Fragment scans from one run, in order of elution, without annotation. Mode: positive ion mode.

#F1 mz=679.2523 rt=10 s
strong (>30%): 365.1350 337.1045
medium (5-30%): 366.1374 338.1075
weak (<5%): 622.0379 367.1395 339.1128

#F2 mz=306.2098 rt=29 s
strong (>30%): 251.1752 178.1225
medium (5-30%): 252.1781 195.1493 179.1267 142.1224 110.0601 95.0492 86.0973
weak (<5%): 253.1828 214.1451 201.1591 196.1529 195.1168 171.1481 159.1493 143.1241 128.1084 98.0966 86.0607 84.0816

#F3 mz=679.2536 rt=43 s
strong (>30%): 365.1360 337.1038
medium (5-30%): 366.1391 338.1072
weak (<5%): 622.0242 367.1481 243.0987

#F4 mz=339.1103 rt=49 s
strong (>30%): 337.1038
medium (5-30%): 163.0746 149.0106 131.0019 105.0342
weak (<5%): 339.1099 167.0225 130.0879

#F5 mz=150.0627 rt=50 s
strong (>30%): 105.0342
medium (5-30%): 106.0368 95.0493 77.0393
weak (<5%): 150.0651 96.0537

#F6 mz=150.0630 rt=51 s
strong (>30%): 105.0348
medium (5-30%): 106.0391 95.0492 77.0403
weak (<5%): 99.0046 96.0514

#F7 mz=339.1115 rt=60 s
strong (>30%): 337.1048
medium (5-30%): 339.1150 247.0501 245.0681 217.0749 199.0609 169.0212 163.0748 156.0759 151.0058 149.0119 120.0818 110.0712 105.0337
weak (<5%): 248.0863 167.0179

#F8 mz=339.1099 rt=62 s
strong (>30%): 337.1034 105.0338
medium (5-30%): 245.0692 217.0741 199.0645 183.0991 163.0750 156.0765 151.0050 149.0123 131.0002 120.0814 110.0717 72.0828
weak (<5%): 263.0799 244.9899 235.0855 215.0253

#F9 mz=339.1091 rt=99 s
strong (>30%): 337.1035
medium (5-30%): 167.0241 163.0745 151.0090 149.0122 131.0031 105.0372
weak (<5%): 339.1111 191.0233 156.0766

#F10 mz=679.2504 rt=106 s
strong (>30%): 365.1355 337.1028
medium (5-30%): 366.1382 338.1096
weak (<5%): 367.1434 339.1053 243.0976

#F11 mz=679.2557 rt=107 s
strong (>30%): 365.1349 337.1049
medium (5-30%): 366.1382 338.1101
weak (<5%): 622.0345 391.0965 367.1535 243.0969

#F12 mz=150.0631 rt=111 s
strong (>30%): 105.0349
medium (5-30%): 106.0387 95.0498 77.0390
weak (<5%): 150.0609 96.0523 78.0450

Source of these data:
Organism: Homo sapiens
Instrument: maXis
Preparation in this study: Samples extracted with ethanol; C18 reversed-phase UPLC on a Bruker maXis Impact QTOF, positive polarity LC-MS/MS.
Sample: clinical group: healthy late preterm infant; material: feces; method: C18 RP-UPLC maXis Impact positive mode
